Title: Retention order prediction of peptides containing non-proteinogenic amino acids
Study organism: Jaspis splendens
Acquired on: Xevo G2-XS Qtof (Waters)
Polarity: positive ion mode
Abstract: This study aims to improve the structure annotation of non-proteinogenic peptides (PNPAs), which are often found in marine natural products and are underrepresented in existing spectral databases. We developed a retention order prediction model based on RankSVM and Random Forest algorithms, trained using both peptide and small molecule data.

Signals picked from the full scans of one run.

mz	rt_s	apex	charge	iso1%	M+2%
221.084	441	2.9e2	-	-	-
99.520	441	3.8e2	-	-	-
99.510	441	3.4e2	-	-	-
743.224	441	4.0e2	-	-	-
116.105	442	2.9e2	-	-	-
96.964	442	2.6e2	-	-	-
744.247	443	2.9e2	-	-	-
102.090	443	3.3e2	-	-	-
111.017	443	2.9e2	-	-	-
111.024	443	2.9e2	-	-	-
99.513	444	4.8e2	-	-	-
158.002	444	2.4e2	-	-	-
90.506	444	3.8e2	-	-	-
765.228	444	3.4e2	-	-	-
742.244	445	2.5e2	-	-	-
111.017	445	2.3e2	-	-	-
763.217	445	2.8e2	-	-	-
116.107	445	2.8e2	-	-	-
111.020	446	3.5e2	-	-	-
90.513	446	2.6e2	-	-	-
99.513	446	3.8e2	-	-	-
725.234	447	3.5e2	-	-	-
158.959	447	3.4e2	-	-	-
742.250	447	3.2e2	-	-	-
102.090	447	3.9e2	-	-	-
99.517	447	2.4e2	-	-	-
763.231	448	4.3e2	-	-	-
744.266	448	2.5e2	-	-	-
158.964	448	2.3e2	-	-	-
766.234	448	2.7e2	-	-	-
116.111	448	2.3e2	-	-	-
765.211	448	2.7e2	-	-	-
744.255	448	2.9e2	-	-	-
158.969	448	2.9e2	-	-	-
85.077	449	2.7e2	-	-	-
723.235	449	3.3e2	-	-	-
116.106	449	2.3e2	-	-	-
111.017	449	2.9e2	-	-	-
744.280	449	2.6e2	-	-	-
744.263	450	2.4e2	-	-	-
741.253	450	3.3e2	-	-	-
90.509	450	2.4e2	-	-	-
743.252	451	4.0e2	-	-	-
100.513	451	2.4e2	-	-	-
102.091	451	3.5e2	-	-	-
158.960	451	2.8e2	-	-	-
141.958	451	2.5e2	-	-	-
99.518	451	2.4e2	-	-	-
747.228	452	2.9e2	-	-	-
279.157	453	2.4e2	-	-	-
745.219	453	3.2e2	-	-	-
90.507	454	4.9e2	-	-	-
100.510	454	2.4e2	-	-	-
102.096	454	2.8e2	-	-	-
158.965	455	3.5e2	-	-	-
116.106	455	2.8e2	-	-	-
99.520	455	2.5e2	-	-	-
111.024	455	2.6e2	-	-	-
111.016	455	2.5e2	-	-	-
158.960	456	2.9e2	-	-	-
102.091	456	3.4e2	-	-	-
90.510	456	3.4e2	-	-	-
99.513	456	3.9e2	-	-	-
111.026	457	3.4e2	-	-	-
111.019	458	3.3e2	-	-	-
111.025	458	2.6e2	-	-	-
91.500	458	2.5e2	-	-	-
727.254	458	2.4e2	-	-	-
223.088	459	2.5e2	-	-	-
90.506	459	2.7e2	-	-	-
171.142	459	2.3e2	-	-	-
251.204	460	2.3e2	-	-	-
727.249	460	2.6e2	-	-	-
116.106	461	2.5e2	-	-	-
90.506	461	3.9e2	-	-	-
102.090	462	2.7e2	-	-	-
99.515	463	5.1e2	-	-	-
727.262	463	3.4e2	-	-	-
153.128	463	4.0e2	-	-	-
116.112	463	2.8e2	-	-	-
112.016	463	2.7e2	-	-	-
725.247	464	3.7e2	-	-	-
111.024	464	2.4e2	-	-	-
99.511	464	3.4e2	-	-	-
153.133	464	3.7e2	-	-	-
277.181	464	2.8e2	-	-	-
171.136	464	3.4e2	-	-	-
727.247	465	4.4e2	-	-	-
153.125	465	4.2e2	-	-	-
111.022	465	3.0e2	-	-	-
727.261	465	2.5e2	-	-	-
102.091	465	4.2e2	-	-	-
277.175	465	4.5e2	-	-	-
102.086	465	2.4e2	-	-	-
153.127	465	3.0e2	-	-	-
89.508	465	2.9e2	-	-	-
111.025	466	4.5e2	-	-	-
725.240	466	2.8e2	-	-	-
111.018	467	4.0e2	-	-	-
112.018	467	3.0e2	-	-	-
